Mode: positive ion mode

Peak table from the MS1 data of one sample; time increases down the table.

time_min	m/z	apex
15.98	413.362	6.1e1
15.98	630.468	5.8e1
15.98	420.335	5.5e1
15.98	405.313	5.2e1
15.98	103.957	4.6e1
15.98	927.238	3.1e1
15.99	577.529	1.5e2
15.99	467.412	1.4e2
15.99	501.402	1.2e2
15.99	450.389	1.0e2
15.99	624.627	1.0e2
15.99	647.612	6.8e1
15.99	442.421	5.9e1
15.99	398.350	4.6e1
16.00	571.470	1.6e2
16.00	353.287	8.5e1
16.00	446.343	8.1e1
16.00	395.329	6.3e1
16.00	472.377	5.9e1
16.00	575.400	5.4e1
16.00	336.288	5.3e1
16.00	282.275	3.7e1
16.01	656.549	1.3e2
16.01	478.418	1.3e2
16.01	599.511	1.2e2
16.01	363.266	9.9e1
16.01	457.340	9.9e1
16.01	408.344	7.9e1
16.01	456.437	7.5e1
16.01	393.317	5.8e1
16.01	500.511	5.3e1
16.01	444.338	5.0e1
16.01	834.602	3.9e1
16.02	601.503	1.5e2
16.02	587.504	1.4e2
16.02	512.402	1.1e2
16.02	593.571	1.0e2
16.02	581.561	1.0e2
16.02	643.538	9.8e1
16.02	610.617	9.1e1
16.02	375.265	7.7e1
16.02	669.536	6.7e1
16.02	528.536	6.5e1
16.02	583.585	5.3e1
16.02	420.344	5.1e1
16.02	672.635	4.5e1
16.02	327.254	4.1e1
16.02	432.327	3.8e1
16.02	678.236	3.4e1
16.02	509.469	1.5e2
16.02	490.416	1.2e2
16.02	625.516	9.1e1
16.02	554.436	8.0e1
16.02	644.494	6.9e1
16.02	405.326	5.4e1
16.02	760.569	4.9e1
16.02	711.598	4.9e1
16.02	402.287	4.8e1
16.02	485.479	4.3e1
16.03	525.504	1.5e2
16.03	498.390	1.3e2
16.03	650.646	9.5e1
16.03	322.287	3.7e1
16.04	438.378	1.3e2
16.04	355.288	7.4e1
16.04	513.517	6.3e1
16.04	313.232	6.2e1
16.04	387.270	5.4e1
16.04	378.293	5.1e1
16.04	556.574	4.9e1
16.04	695.559	4.9e1
16.04	428.405	4.8e1
16.04	339.265	4.7e1
16.05	671.569	9.8e1
16.05	575.413	5.9e1
16.05	140.996	5.8e1
16.05	413.273	4.7e1
16.05	591.387	3.4e1
16.06	464.403	1.1e2
16.06	632.585	1.1e2
16.06	457.345	9.3e1
16.06	483.370	8.7e1
16.06	397.337	8.5e1
16.06	273.164	7.4e1
16.06	672.520	6.7e1
16.06	349.277	6.4e1
16.06	102.090	5.6e1
16.07	502.413	9.1e1
16.07	500.401	7.6e1
16.07	712.615	7.1e1
16.07	284.910	3.8e1
16.07	679.670	3.4e1
16.07	526.526	1.5e2
16.07	544.468	1.5e2
16.07	622.615	1.3e2
16.07	567.554	1.2e2
16.07	645.543	1.1e2
16.07	644.586	1.0e2
16.07	698.602	7.9e1
16.07	389.282	7.8e1
16.07	486.395	6.9e1
16.07	472.367	6.1e1
16.07	352.295	5.6e1
16.07	313.236	5.6e1
16.07	458.462	3.1e1
16.08	455.387	1.5e2
16.08	615.513	1.5e2
16.08	598.515	1.3e2
16.08	608.595	1.3e2
16.08	607.580	9.8e1
16.08	623.516	8.4e1
16.08	700.548	7.7e1
16.08	669.564	6.9e1
16.08	195.120	3.3e1
16.09	563.514	1.6e2
16.09	426.390	1.5e2
16.09	612.525	1.4e2
16.09	463.385	1.4e2
16.09	610.609	1.1e2
16.09	634.618	1.1e2
16.09	633.567	9.9e1
16.09	687.585	8.0e1
16.09	697.586	7.8e1
16.09	369.303	4.5e1
16.09	682.429	4.0e1
16.09	700.661	3.9e1
16.10	620.588	1.5e2
16.10	473.364	1.4e2
16.10	448.369	1.1e2
16.10	365.281	1.0e2
16.10	624.631	9.8e1
16.10	470.457	8.9e1
16.10	422.361	8.5e1
16.10	595.581	8.5e1
16.10	683.558	7.8e1
16.10	630.479	7.5e1
16.10	704.516	6.8e1
16.10	351.266	5.7e1
16.10	744.584	5.2e1
16.10	141.985	4.9e1
16.10	717.560	4.7e1
16.11	435.361	1.5e2
16.11	489.406	1.4e2
16.11	636.616	1.3e2
16.11	438.382	1.3e2
16.11	541.429	1.3e2
16.11	597.497	1.1e2
16.11	567.462	9.0e1
16.11	511.390	8.0e1
16.11	146.980	7.7e1
16.11	434.358	7.6e1
16.11	716.537	5.9e1
16.12	632.596	1.1e2
16.12	581.574	1.1e2
16.12	409.346	1.0e2
16.12	646.608	1.0e2
16.12	488.390	9.5e1
16.12	471.355	9.5e1
16.12	655.546	8.7e1
16.12	353.283	8.4e1
16.12	408.353	7.5e1
16.12	673.532	7.2e1
16.12	431.326	7.0e1
16.12	243.880	5.7e1
16.12	485.486	4.0e1
16.13	648.617	1.3e2
16.13	650.616	1.3e2
16.13	460.367	9.1e1
16.13	313.231	6.7e1
16.13	623.621	5.3e1
16.13	649.637	4.8e1
16.13	395.220	3.6e1
16.13	615.508	1.6e2
16.13	559.479	1.4e2
16.13	539.526	1.3e2
16.13	568.463	9.2e1
16.13	484.477	7.5e1
16.13	394.339	7.4e1
16.13	555.563	7.1e1
16.13	688.515	6.2e1
16.13	428.391	5.8e1
16.13	583.581	5.7e1
16.13	713.594	5.5e1
16.13	398.362	4.7e1
16.13	689.651	4.6e1
16.13	745.581	4.0e1
16.13	141.982	3.9e1
16.13	834.616	3.6e1
16.13	482.822	3.4e1
16.14	523.487	1.6e2
16.14	601.503	1.5e2
16.14	495.452	1.5e2
16.14	515.420	1.4e2
16.14	466.411	1.3e2
16.14	512.510	1.3e2
16.14	513.404	1.2e2
16.14	511.490	1.2e2
16.14	660.627	9.9e1
16.14	654.576	7.9e1
16.14	525.399	7.2e1
16.14	367.294	7.1e1
16.14	527.534	6.5e1
16.14	690.671	6.2e1
16.14	405.320	5.9e1
16.14	291.247	5.6e1
16.14	625.642	4.0e1
16.15	525.496	1.6e2
16.15	357.257	1.2e2
16.15	497.463	1.2e2
16.15	544.468	1.2e2
16.15	427.385	1.0e2
16.15	593.475	8.9e1
16.15	699.580	8.8e1
16.15	469.341	7.2e1
16.15	751.512	4.4e1
16.16	676.658	7.1e1
16.16	413.365	7.0e1
16.16	688.666	4.8e1
16.16	432.332	4.4e1
16.17	530.440	1.3e2
16.17	443.331	1.2e2
16.17	626.544	1.1e2
16.17	610.176	3.9e1
16.18	593.558	1.4e2
16.18	366.312	9.9e1
16.18	570.583	5.2e1
16.18	327.255	4.2e1
16.18	577.538	1.2e2
16.18	484.480	8.3e1
16.18	633.613	5.0e1
16.18	674.466	4.7e1
16.18	707.477	4.4e1
16.19	568.571	1.6e2
16.19	634.601	1.4e2
16.19	377.285	1.1e2
16.19	497.475	1.1e2
16.19	354.282	7.7e1
16.19	672.628	6.4e1
16.19	313.237	6.3e1
16.19	420.333	5.7e1
16.19	417.302	5.2e1
16.19	392.307	5.0e1
16.19	756.625	4.3e1
16.19	686.190	3.2e1
16.20	618.576	1.5e2
16.20	622.608	1.4e2
16.20	575.509	1.4e2
16.20	646.603	1.1e2
16.20	450.387	1.1e2
16.20	655.535	9.2e1
16.20	338.335	6.2e1
16.20	678.664	6.1e1
16.20	542.563	5.6e1
16.20	509.360	4.2e1
16.21	579.541	1.4e2
16.21	527.433	1.3e2
16.21	365.279	9.8e1
16.21	488.391	8.7e1
16.21	685.575	7.8e1
16.21	674.636	7.2e1
16.21	554.422	6.4e1
16.21	102.090	5.6e1
16.22	628.533	1.5e2
16.22	501.409	1.4e2
16.22	451.390	1.3e2
16.22	539.520	1.2e2
16.22	512.405	1.2e2
16.22	657.545	9.2e1
16.22	644.595	9.0e1
16.22	415.295	8.3e1
16.22	638.646	8.0e1
16.22	596.508	7.9e1
16.22	355.288	6.8e1
16.22	291.247	4.9e1
16.23	620.588	1.4e2
16.23	480.431	1.4e2
16.23	515.423	1.4e2
16.23	702.534	1.2e2
16.23	490.414	1.1e2
16.23	659.520	1.1e2
16.23	476.400	1.0e2
16.23	394.331	6.4e1
16.23	458.353	5.5e1
16.23	417.319	5.5e1
16.23	319.289	5.3e1
16.23	413.375	4.9e1
16.23	322.289	3.6e1
16.24	607.547	1.6e2
16.24	542.432	1.5e2
16.24	612.521	1.4e2
16.24	563.514	1.4e2
16.24	599.501	1.3e2
16.24	391.292	1.3e2
16.24	648.629	1.1e2
16.24	462.386	9.7e1
16.24	184.985	9.6e1
16.24	640.582	8.1e1
16.24	434.356	7.7e1
16.24	460.360	7.6e1
16.24	408.349	6.9e1
16.24	610.487	6.4e1
16.24	527.533	4.7e1
16.24	804.595	3.2e1
16.24	331.206	3.0e1
16.24	498.395	1.6e2
16.24	565.530	1.5e2
16.24	473.369	1.4e2
16.24	492.433	1.3e2
16.24	598.508	1.3e2
16.24	411.354	1.2e2
16.24	366.307	1.1e2
16.24	636.626	1.1e2
16.24	457.348	9.9e1
16.24	673.576	8.7e1
16.24	431.329	7.8e1
16.24	742.607	5.8e1
16.24	395.333	5.1e1
16.25	608.586	1.5e2
16.25	466.406	1.3e2
16.25	544.457	1.2e2
16.25	660.619	9.0e1
16.25	554.450	8.3e1
16.25	397.333	7.8e1
16.25	486.383	7.4e1
16.25	489.331	7.3e1
16.25	354.279	7.1e1
16.25	695.558	6.5e1
16.26	461.373	1.6e2
16.26	602.538	1.6e2
16.26	515.416	1.4e2
16.26	558.471	1.2e2
16.26	439.377	1.1e2
16.26	471.361	9.6e1
16.26	514.410	9.1e1
16.26	726.620	6.3e1
16.26	217.102	6.2e1
16.26	528.534	5.5e1
16.26	387.262	5.0e1
16.26	343.296	4.3e1
16.27	539.427	8.2e1
16.27	429.315	8.0e1
16.27	511.382	7.8e1
16.27	569.563	6.9e1
16.27	412.366	6.6e1
16.27	621.411	4.3e1
16.28	551.509	1.6e2
16.28	391.287	1.2e2
16.28	502.407	1.0e2
16.28	640.566	9.2e1
16.28	407.331	8.3e1
16.28	741.612	5.8e1
16.28	739.586	4.1e1
16.29	437.370	1.6e2
16.29	410.346	1.5e2
16.29	629.520	1.1e2
16.29	530.438	1.0e2
16.29	673.547	9.4e1
16.29	313.233	6.9e1
16.29	413.368	5.3e1
16.29	352.292	5.2e1
16.29	584.589	4.7e1
16.29	103.956	4.6e1
16.29	795.549	4.1e1
16.29	599.492	1.4e2
16.29	589.529	1.2e2
16.29	357.257	1.2e2
16.29	636.615	1.1e2
16.29	643.532	9.6e1
16.29	609.504	8.9e1
16.29	642.204	7.0e1
16.29	486.377	6.6e1
16.29	689.658	4.3e1
16.29	731.559	4.2e1
16.30	542.424	1.2e2
16.30	504.432	1.2e2
16.30	567.557	1.1e2
16.30	511.390	8.6e1
16.30	469.349	8.5e1
16.30	389.278	8.1e1
16.30	687.573	7.9e1
16.30	371.100	5.3e1
16.30	481.330	4.0e1
16.31	540.539	1.5e2
16.31	459.351	1.5e2
16.31	439.386	1.1e2
16.31	630.583	1.0e2
16.31	436.376	1.0e2
16.31	483.453	9.8e1
16.31	644.496	8.2e1
16.31	690.664	7.8e1
16.31	429.307	7.2e1
16.31	399.362	4.9e1
16.31	406.328	3.7e1
16.32	532.463	1.6e2
16.32	583.482	1.2e2
16.32	670.559	1.2e2
16.32	377.285	1.2e2
16.32	616.468	1.1e2
16.32	568.459	9.8e1
16.32	747.557	7.6e1
